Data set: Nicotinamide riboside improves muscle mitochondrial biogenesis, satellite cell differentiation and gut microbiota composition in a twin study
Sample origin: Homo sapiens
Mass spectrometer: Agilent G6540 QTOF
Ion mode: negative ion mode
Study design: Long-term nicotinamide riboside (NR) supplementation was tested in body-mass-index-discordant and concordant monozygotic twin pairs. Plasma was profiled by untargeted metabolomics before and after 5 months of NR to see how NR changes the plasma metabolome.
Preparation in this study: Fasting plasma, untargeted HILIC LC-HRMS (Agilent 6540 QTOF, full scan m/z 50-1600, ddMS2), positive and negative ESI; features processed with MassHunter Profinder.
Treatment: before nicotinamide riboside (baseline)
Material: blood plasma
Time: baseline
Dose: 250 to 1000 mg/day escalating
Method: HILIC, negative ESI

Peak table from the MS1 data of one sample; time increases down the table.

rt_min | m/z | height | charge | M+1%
1.03 | 690.999 | 1.1e3 | - | -
1.03 | 236.980 | 1.1e3 | - | -
1.03 | 600.999 | 1.1e3 | - | -
1.03 | 556.998 | 1.0e3 | - | -
1.03 | 867.007 | 1.0e3 | - | -
1.03 | 755.007 | 1.0e3 | - | -
1.03 | 246.996 | 1.0e3 | - | -
1.03 | 310.995 | 9.9e2 | - | -
1.03 | 737.007 | 9.8e2 | 1 | 48
1.03 | 228.992 | 9.7e2 | - | -
1.03 | 212.979 | 9.6e2 | - | -
1.03 | 204.991 | 9.4e2 | - | -
1.03 | 843.004 | 9.4e2 | - | -
1.03 | 659.000 | 9.3e2 | - | -
1.03 | 765.004 | 9.2e2 | - | -
1.03 | 745.004 | 9.1e2 | - | -
1.03 | 899.008 | 9.0e2 | - | -
1.03 | 759.011 | 9.0e2 | - | -
1.03 | 789.003 | 8.9e2 | - | -
1.03 | 610.995 | 8.8e2 | - | -
1.03 | 823.005 | 8.8e2 | - | -
1.03 | 811.008 | 8.6e2 | - | -
1.03 | 937.006 | 8.5e2 | - | -
1.03 | 831.007 | 8.5e2 | - | -
1.03 | 766.992 | 8.4e2 | - | -
1.03 | 869.007 | 8.4e2 | - | -
1.03 | 889.014 | 8.2e2 | - | -
1.03 | 845.003 | 8.2e2 | - | -
1.03 | 223.000 | 7.8e2 | - | -
1.04 | 727.008 | 1.2e3 | - | -
1.04 | 574.997 | 1.2e3 | - | -
1.04 | 785.008 | 1.2e3 | - | -
1.04 | 496.999 | 1.2e3 | - | -
1.04 | 330.991 | 1.2e3 | - | -
1.04 | 637.003 | 1.2e3 | - | -
1.04 | 683.005 | 1.2e3 | - | -
1.04 | 591.001 | 1.2e3 | - | -
1.04 | 492.996 | 1.2e3 | - | -
1.04 | 647.004 | 1.2e3 | - | -
1.04 | 236.996 | 1.1e3 | - | -
1.04 | 714.999 | 1.1e3 | - | -
1.04 | 671.006 | 1.1e3 | - | -
1.04 | 623.003 | 1.1e3 | 1 | 60
1.04 | 216.994 | 1.1e3 | - | -
1.04 | 168.990 | 1.1e3 | - | -
1.04 | 132.868 | 1.1e3 | - | -
1.04 | 412.996 | 1.1e3 | - | -
1.04 | 742.996 | 1.1e3 | - | -
1.04 | 288.998 | 1.1e3 | - | -
1.04 | 685.007 | 1.1e3 | - | -
1.04 | 57.035 | 1.0e3 | - | -
1.04 | 597.000 | 1.0e3 | - | -
1.04 | 763.005 | 1.0e3 | - | -
1.04 | 839.016 | 1.0e3 | - | -
1.04 | 254.989 | 1.0e3 | - | -
1.04 | 176.998 | 1.0e3 | - | -
1.04 | 553.006 | 1.0e3 | - | -
1.04 | 681.001 | 1.0e3 | - | -
1.04 | 643.000 | 9.7e2 | - | -
1.04 | 753.004 | 9.6e2 | - | -
1.04 | 801.003 | 9.4e2 | - | -
1.04 | 796.999 | 9.3e2 | - | -
1.04 | 673.006 | 9.2e2 | - | -
1.04 | 741.004 | 9.1e2 | - | -
1.04 | 827.009 | 9.1e2 | - | -
1.04 | 134.865 | 8.8e2 | - | -
1.04 | 697.004 | 8.8e2 | - | -
1.04 | 248.998 | 8.5e2 | - | -
1.04 | 975.011 | 8.4e2 | - | -
1.04 | 901.007 | 8.4e2 | - | -
1.04 | 851.012 | 8.4e2 | - | -
1.04 | 267.007 | 8.3e2 | - | -
1.04 | 805.007 | 8.3e2 | - | -
1.04 | 260.996 | 8.0e2 | - | -
1.04 | 238.995 | 8.0e2 | - | -
1.05 | 723.004 | 1.2e3 | - | -
1.05 | 328.997 | 1.2e3 | - | -
1.05 | 709.006 | 1.2e3 | - | -
1.05 | 593.000 | 1.2e3 | - | -
1.05 | 462.995 | 1.2e3 | - | -
1.05 | 581.004 | 1.2e3 | - | -
1.05 | 705.004 | 1.2e3 | - | -
1.05 | 615.002 | 1.2e3 | - | -
1.05 | 513.005 | 1.1e3 | - | -
1.05 | 378.997 | 1.1e3 | - | -
1.05 | 478.994 | 1.1e3 | - | -
1.05 | 635.002 | 1.1e3 | - | -
1.05 | 833.009 | 1.0e3 | - | -
1.05 | 520.996 | 1.0e3 | - | -
1.05 | 240.990 | 1.0e3 | - | -
1.05 | 787.005 | 1.0e3 | - | -
1.05 | 603.003 | 1.0e3 | - | -
1.05 | 190.993 | 1.0e3 | - | -
1.05 | 638.999 | 1.0e3 | - | -
1.05 | 146.988 | 9.9e2 | - | -
1.05 | 735.005 | 9.9e2 | - | -
1.05 | 711.004 | 9.9e2 | - | -
1.05 | 208.985 | 9.0e2 | - | -
1.05 | 272.999 | 8.7e2 | - | -
1.05 | 802.557 | 8.7e2 | - | -
1.05 | 224.998 | 8.6e2 | - | -
1.05 | 1027.012 | 8.2e2 | - | -
1.05 | 859.010 | 8.1e2 | - | -
1.05 | 282.994 | 8.1e2 | - | -
1.05 | 941.009 | 7.9e2 | - | -
1.06 | 619.004 | 1.1e3 | - | -
1.06 | 525.005 | 1.0e3 | - | -
1.06 | 669.004 | 9.8e2 | - | -
1.06 | 793.000 | 9.5e2 | - | -
1.06 | 721.007 | 9.1e2 | - | -
1.06 | 989.023 | 8.8e2 | - | -
1.07 | 558.996 | 1.2e3 | - | -
1.07 | 428.993 | 1.1e3 | - | -
1.07 | 611.003 | 1.1e3 | - | -
1.08 | 388.998 | 1.0e3 | - | -
1.08 | 769.004 | 8.2e2 | - | -
1.08 | 879.003 | 7.9e2 | - | -
1.09 | 767.005 | 1.1e3 | - | -
1.09 | 476.993 | 1.0e3 | - | -
1.09 | 1033.992 | 9.9e2 | - | -
1.09 | 779.004 | 9.7e2 | - | -
1.09 | 656.996 | 9.0e2 | - | -
1.09 | 442.992 | 8.8e2 | - | -
1.09 | 288.993 | 8.5e2 | - | -
1.10 | 324.991 | 1.1e3 | - | -
1.10 | 305.002 | 8.4e2 | - | -
1.10 | 715.003 | 8.1e2 | - | -
1.11 | 612.996 | 1.0e3 | - | -
1.12 | 256.986 | 1.1e3 | - | -
1.12 | 743.006 | 8.5e2 | - | -
1.12 | 588.995 | 8.3e2 | - | -
1.13 | 717.007 | 9.9e2 | - | -
1.13 | 602.995 | 9.2e2 | - | -
1.13 | 771.007 | 9.1e2 | - | -
1.14 | 435.000 | 1.1e3 | - | -
1.14 | 426.999 | 9.4e2 | - | -
1.14 | 448.994 | 8.9e2 | - | -
1.15 | 636.350 | 9.7e2 | - | -
1.16 | 323.000 | 8.5e2 | - | -
1.17 | 510.251 | 1.2e3 | - | -
1.17 | 342.987 | 8.6e2 | - | -
1.18 | 382.997 | 1.2e3 | - | -
1.18 | 322.994 | 1.1e3 | - | -
1.18 | 334.992 | 1.0e3 | - | -
1.18 | 348.993 | 1.0e3 | - | -
1.18 | 634.337 | 8.7e2 | - | -
1.18 | 352.990 | 8.3e2 | - | -
1.18 | 797.014 | 8.1e2 | - | -
1.19 | 580.998 | 1.1e3 | - | -
1.19 | 370.993 | 9.7e2 | - | -
1.19 | 521.001 | 9.1e2 | - | -
1.19 | 527.003 | 8.9e2 | - | -
1.19 | 554.302 | 8.5e2 | - | -
1.19 | 589.005 | 8.5e2 | - | -
1.19 | 801.013 | 8.1e2 | - | -
1.20 | 508.989 | 1.1e3 | - | -
1.20 | 743.009 | 1.1e3 | - | -
1.20 | 627.000 | 9.3e2 | - | -
1.20 | 685.002 | 8.2e2 | - | -
1.20 | 791.002 | 7.9e2 | - | -
1.21 | 519.000 | 1.1e3 | - | -
1.21 | 717.002 | 1.1e3 | - | -
1.21 | 333.000 | 1.1e3 | - | -
1.21 | 551.001 | 8.9e2 | - | -
1.21 | 561.001 | 8.6e2 | - | -
1.22 | 603.000 | 9.2e2 | - | -
1.22 | 476.991 | 9.2e2 | - | -
1.22 | 549.007 | 8.5e2 | - | -
1.23 | 470.994 | 1.2e3 | - | -
1.23 | 501.000 | 1.2e3 | - | -
1.23 | 752.997 | 8.8e2 | - | -
1.23 | 785.002 | 7.9e2 | - | -
1.24 | 399.004 | 8.8e2 | - | -
1.25 | 616.998 | 1.1e3 | - | -
1.25 | 656.317 | 1.1e3 | - | -
1.25 | 719.003 | 1.0e3 | - | -
1.25 | 552.999 | 1.0e3 | - | -
1.25 | 645.010 | 9.8e2 | - | -
1.25 | 306.993 | 9.6e2 | - | -
1.25 | 288.994 | 8.6e2 | - | -
1.25 | 825.009 | 7.8e2 | - | -
1.26 | 588.995 | 1.0e3 | - | -
1.26 | 619.002 | 9.3e2 | - | -
1.26 | 522.992 | 8.6e2 | - | -
1.26 | 669.007 | 8.3e2 | - | -
1.27 | 466.998 | 1.2e3 | - | -
1.27 | 731.005 | 8.4e2 | - | -
1.27 | 657.003 | 8.4e2 | - | -
1.27 | 508.340 | 8.2e2 | - | -
1.27 | 741.002 | 8.0e2 | - | -
1.28 | 370.999 | 1.1e3 | - | -
1.28 | 438.993 | 9.7e2 | - | -
1.28 | 671.000 | 9.6e2 | - | -
1.28 | 280.985 | 9.3e2 | - | -
1.28 | 775.001 | 8.2e2 | - | -
1.29 | 341.000 | 1.2e3 | - | -
1.29 | 586.315 | 1.0e3 | - | -
1.29 | 404.995 | 9.1e2 | - | -
1.29 | 711.002 | 8.4e2 | - | -
1.29 | 513.003 | 8.4e2 | - | -
